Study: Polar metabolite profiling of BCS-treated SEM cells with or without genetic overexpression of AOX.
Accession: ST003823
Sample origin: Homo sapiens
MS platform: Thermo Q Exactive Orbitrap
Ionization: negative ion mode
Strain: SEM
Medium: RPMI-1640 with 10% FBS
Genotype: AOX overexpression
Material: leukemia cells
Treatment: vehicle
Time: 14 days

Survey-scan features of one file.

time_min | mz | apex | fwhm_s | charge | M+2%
5.91 | 283.264 | 1.5e6 | 86 | - | -
5.98 | 112.988 | 1.6e6 | 7 | - | -
6.00 | 255.233 | 2.2e6 | 144 | - | -
6.00 | 137.104 | 2.3e6 | 9 | - | -
6.03 | 145.014 | 1.5e6 | 10 | - | -
6.08 | 130.087 | 4.6e6 | 18 | 1 | -
6.08 | 111.009 | 3.3e6 | 12 | - | -
6.10 | 129.019 | 1.6e7 | 28 | 1 | -
6.10 | 190.036 | 3.0e6 | 28 | - | -
6.10 | 102.020 | 1.3e6 | 25 | - | -
6.12 | 347.026 | 1.6e6 | 18 | 1 | -
6.13 | 85.029 | 1.8e6 | 30 | - | -
6.15 | 409.043 | 2.0e6 | 9 | 1 | -
6.15 | 257.981 | 1.2e8 | 3 | 1 | 14
6.15 | 306.985 | 3.6e7 | 3 | - | -
6.15 | 790.942 | 2.1e7 | 6 | 1 | 25
6.15 | 138.986 | 1.5e7 | 6 | 1 | -
6.15 | 229.986 | 9.5e6 | 3 | 1 | 12
6.15 | 391.033 | 3.5e6 | 27 | - | -
6.15 | 308.981 | 3.1e6 | 3 | 1 | -
6.15 | 350.976 | 2.8e6 | 3 | 1 | 11
6.15 | 275.979 | 2.3e6 | 3 | - | -
6.15 | 273.976 | 2.2e6 | 3 | - | -
6.15 | 303.974 | 2.2e6 | 3 | 1 | -
6.15 | 122.991 | 1.6e6 | 6 | - | -
6.18 | 233.030 | 4.2e6 | 31 | - | -
6.18 | 99.009 | 3.2e6 | 24 | 1 | -
6.18 | 537.008 | 1.9e6 | 37 | 1 | -
6.20 | 142.999 | 4.2e6 | 21 | - | -
6.20 | 555.021 | 3.6e6 | 46 | - | -
6.25 | 275.013 | 3.3e7 | 63 | - | -
6.25 | 245.015 | 3.5e6 | 61 | 1 | -
6.32 | 726.996 | 7.3e6 | 37 | - | -
6.35 | 351.012 | 4.5e6 | 75 | - | -
6.37 | 362.993 | 3.5e7 | 61 | 1 | -
6.37 | 277.009 | 1.4e6 | 55 | - | -
6.42 | 276.016 | 4.1e6 | 61 | - | -
6.52 | 364.990 | 4.5e6 | 64 | - | -
6.55 | 727.999 | 2.4e6 | 37 | 1 | -
6.67 | 553.003 | 1.3e6 | 37 | - | -
6.98 | 99.009 | 1.4e6 | 36 | - | -
7.08 | 142.999 | 1.7e6 | 44 | 1 | -
7.10 | 173.009 | 7.5e6 | 29 | 1 | -
7.21 | 364.991 | 1.1e8 | 9 | 1 | 8
7.21 | 128.035 | 1.7e7 | 10 | 1 | 1
7.21 | 146.046 | 2.0e6 | 7 | 1 | -
7.23 | 165.996 | 2.2e6 | 10 | 1 | 5
7.23 | 122.085 | 1.7e6 | 7 | - | -
7.25 | 394.965 | 1.0e8 | 3 | 1 | 8
7.25 | 257.981 | 2.6e7 | 3 | 1 | 10
7.25 | 306.985 | 8.2e6 | 3 | 1 | 8
7.25 | 152.989 | 4.6e6 | 6 | 1 | -
7.25 | 138.986 | 3.1e6 | 6 | - | -
7.25 | 321.001 | 2.9e6 | 9 | 1 | -
7.25 | 229.986 | 2.7e6 | 4 | - | -
7.25 | 169.992 | 2.5e6 | 6 | - | -
7.25 | 350.976 | 1.6e6 | 3 | - | -
7.25 | 172.025 | 1.5e6 | 10 | - | -
7.25 | 123.999 | 1.4e6 | 9 | - | -
7.25 | 362.993 | 1.3e6 | 3 | - | -
7.25 | 275.013 | 1.3e6 | 4 | - | -
7.25 | 586.993 | 1.3e6 | 3 | 1 | -
7.28 | 274.000 | 6.3e6 | 7 | 1 | 9
7.28 | 114.056 | 3.1e6 | 6 | - | -
7.28 | 230.010 | 1.9e6 | 7 | 1 | 10
7.30 | 191.020 | 3.2e7 | 10 | 1 | 1
7.30 | 129.019 | 2.0e7 | 12 | 1 | 1
7.30 | 333.019 | 7.6e6 | 8 | 1 | -
7.30 | 289.029 | 3.4e6 | 8 | 1 | 4
7.30 | 99.009 | 1.7e6 | 7 | - | -
7.30 | 85.029 | 1.3e6 | 39 | - | -
7.32 | 394.965 | 3.3e7 | 4 | 1 | 10
7.32 | 335.017 | 1.5e7 | 105 | 1 | 9
7.32 | 391.033 | 1.1e7 | 9 | 1 | 4
7.32 | 383.047 | 8.3e6 | 8 | 1 | 3
7.32 | 257.981 | 5.5e6 | 4 | 1 | 14
7.32 | 306.985 | 3.3e6 | 4 | 1 | -
7.32 | 390.036 | 3.0e6 | 7 | - | -
7.35 | 242.028 | 1.3e6 | 7 | 1 | 4
7.38 | 114.056 | 4.5e6 | 9 | 1 | -
7.40 | 261.061 | 4.1e6 | 18 | 1 | -
7.43 | 394.965 | 8.8e7 | 3 | 1 | 8
7.43 | 257.981 | 5.3e7 | 3 | 1 | 9
7.43 | 152.989 | 1.0e7 | 6 | - | -
7.43 | 138.986 | 9.4e6 | 6 | - | -
7.43 | 306.985 | 9.0e6 | 3 | 1 | 9
7.43 | 229.986 | 6.5e6 | 3 | - | -
7.43 | 169.992 | 6.3e6 | 6 | 1 | -
7.43 | 350.975 | 2.9e6 | 3 | - | -
7.43 | 181.992 | 2.7e6 | 27 | - | -
7.43 | 122.991 | 1.6e6 | 6 | - | -
7.48 | 167.005 | 3.5e6 | 41 | - | -
7.48 | 105.019 | 2.1e6 | 13 | 1 | -
7.50 | 394.965 | 7.9e7 | 3 | 1 | 9
7.50 | 257.981 | 1.1e7 | 3 | 1 | 18
7.50 | 306.985 | 7.5e6 | 3 | 1 | -
7.55 | 394.965 | 6.6e7 | 4 | 1 | 11
7.55 | 257.981 | 9.8e6 | 3 | 1 | 16
7.55 | 306.985 | 7.1e6 | 3 | 1 | 8
7.55 | 364.991 | 3.3e6 | 3 | 1 | -
7.55 | 190.094 | 2.8e6 | 11 | - | -
7.55 | 180.067 | 1.7e6 | 12 | 1 | -
7.58 | 91.022 | 2.2e6 | 50 | - | -
7.75 | 394.965 | 3.7e7 | 3 | 1 | 8
7.75 | 257.981 | 6.5e6 | 3 | 1 | 13
7.75 | 306.985 | 3.7e6 | 3 | 1 | 8
7.75 | 364.991 | 2.0e6 | 3 | - | -
7.75 | 219.175 | 1.7e6 | 54 | - | -
7.86 | 94.980 | 2.7e6 | 35 | - | -
7.88 | 364.991 | 2.8e6 | 3 | 1 | 8
7.88 | 257.981 | 1.7e6 | 3 | 1 | 11
7.96 | 130.014 | 3.6e6 | 23 | 1 | -
8.00 | 363.038 | 3.9e6 | 14 | 1 | 3
8.01 | 381.049 | 2.1e6 | 14 | 1 | -
8.06 | 103.004 | 6.0e6 | 9 | - | -
8.11 | 99.009 | 2.2e6 | 15 | - | -
8.13 | 335.042 | 2.3e7 | 9 | 1 | 2
8.13 | 334.047 | 5.9e6 | 9 | - | -
8.16 | 96.970 | 2.7e6 | 11 | - | -
8.18 | 355.052 | 4.6e6 | 14 | 1 | 4
8.18 | 163.025 | 6.6e7 | 12 | 1 | 1
8.18 | 307.048 | 1.7e7 | 8 | 1 | 2
8.18 | 103.004 | 1.5e7 | 11 | 1 | 1
8.18 | 337.058 | 4.5e6 | 8 | 1 | -
8.18 | 306.052 | 4.3e6 | 8 | - | -
8.21 | 165.040 | 1.8e7 | 9 | 1 | 1
8.21 | 117.019 | 1.3e6 | 44 | - | -
8.23 | 309.063 | 3.8e6 | 7 | 1 | -
8.23 | 135.030 | 7.8e7 | 9 | 1 | 1
8.23 | 327.057 | 4.5e6 | 9 | 1 | 3
8.26 | 279.053 | 2.3e7 | 7 | 1 | -
8.26 | 278.056 | 5.6e6 | 6 | - | -
8.26 | 245.043 | 4.6e6 | 8 | 1 | 2
8.28 | 320.998 | 3.9e6 | 9 | 1 | 10
8.28 | 226.996 | 3.2e7 | 21 | 1 | 34
8.28 | 173.009 | 7.8e6 | 32 | 1 | -
8.28 | 208.986 | 5.3e6 | 26 | - | -
8.28 | 226.012 | 2.1e6 | 24 | - | -
8.28 | 111.009 | 1.9e6 | 66 | - | -
8.28 | 210.983 | 1.8e6 | 22 | 1 | -
8.31 | 96.970 | 4.1e6 | 9 | - | -
8.31 | 115.004 | 2.5e6 | 4 | - | -
8.38 | 145.014 | 3.1e8 | 9 | 1 | 1
8.38 | 115.004 | 8.5e6 | 6 | - | -
8.38 | 142.999 | 8.2e6 | 19 | - | -
8.38 | 99.009 | 3.8e6 | 20 | 1 | -
8.38 | 174.041 | 3.1e6 | 17 | 1 | -
8.38 | 291.036 | 2.7e6 | 7 | 1 | -
8.38 | 180.991 | 2.6e6 | 9 | - | -
8.38 | 214.996 | 2.5e6 | 9 | 1 | 37
8.38 | 337.041 | 2.0e6 | 9 | 1 | -
8.38 | 161.009 | 2.0e6 | 12 | 1 | -
8.38 | 88.004 | 1.4e6 | 15 | - | -
8.38 | 105.019 | 1.3e6 | 24 | - | -
8.41 | 190.036 | 9.6e6 | 14 | 1 | -
8.43 | 391.032 | 2.8e6 | 9 | 1 | 5
8.43 | 98.967 | 1.8e6 | 24 | - | -
8.51 | 394.965 | 7.0e6 | 3 | 1 | 8
8.56 | 89.024 | 1.6e6 | 56 | - | -
8.56 | 139.984 | 1.6e6 | 9 | - | -
8.61 | 142.999 | 1.5e6 | 8 | - | -
8.71 | 195.051 | 3.6e6 | 11 | 1 | 2
8.74 | 165.040 | 2.6e7 | 12 | 1 | 1
8.74 | 339.074 | 4.7e6 | 10 | 1 | 3
8.76 | 91.022 | 2.2e6 | 36 | - | -
8.78 | 365.054 | 2.6e6 | 13 | 1 | -
8.79 | 168.012 | 5.7e6 | 13 | 1 | 5
8.81 | 130.051 | 2.8e6 | 10 | 1 | -
8.86 | 383.047 | 1.8e6 | 11 | - | -
8.89 | 147.030 | 6.1e6 | 33 | 1 | -
8.89 | 94.980 | 3.6e6 | 36 | - | -
8.89 | 101.024 | 2.0e6 | 58 | - | -
8.91 | 119.035 | 1.3e6 | 7 | - | -
8.94 | 375.038 | 4.2e6 | 7 | 1 | 6
8.94 | 393.048 | 1.9e6 | 7 | 1 | -
8.94 | 189.004 | 1.9e6 | 15 | - | -
8.94 | 374.041 | 1.5e6 | 8 | - | -
8.96 | 71.014 | 2.1e6 | 6 | - | -
8.98 | 175.031 | 4.0e7 | 22 | - | -
8.98 | 359.043 | 2.9e7 | 34 | - | -
8.98 | 87.009 | 1.2e7 | 6 | - | -
8.98 | 406.008 | 3.3e6 | 17 | - | -
9.03 | 175.016 | 2.3e7 | 6 | - | -
9.03 | 124.007 | 1.3e7 | 12 | - | -
9.03 | 175.014 | 7.6e6 | 6 | - | -
9.03 | 174.017 | 7.4e6 | 28 | - | -
9.03 | 175.011 | 3.8e6 | 6 | - | -
9.06 | 358.046 | 8.2e6 | 33 | - | -
9.06 | 300.039 | 6.3e6 | 11 | - | -
9.06 | 360.046 | 3.5e6 | 34 | 1 | 2
9.06 | 229.976 | 1.8e6 | 11 | - | -
9.06 | 253.002 | 1.4e6 | 15 | - | -
9.06 | 83.014 | 1.3e6 | 31 | - | -
9.08 | 351.057 | 9.3e7 | 25 | - | -
9.08 | 175.032 | 2.8e7 | 26 | - | -
9.08 | 175.037 | 5.5e6 | 25 | - | -
9.08 | 86.000 | 2.3e6 | 6 | - | -
9.11 | 176.028 | 2.4e8 | 26 | 1 | 1
9.11 | 174.961 | 7.5e6 | 13 | - | -
9.13 | 87.009 | 2.1e7 | 25 | - | -
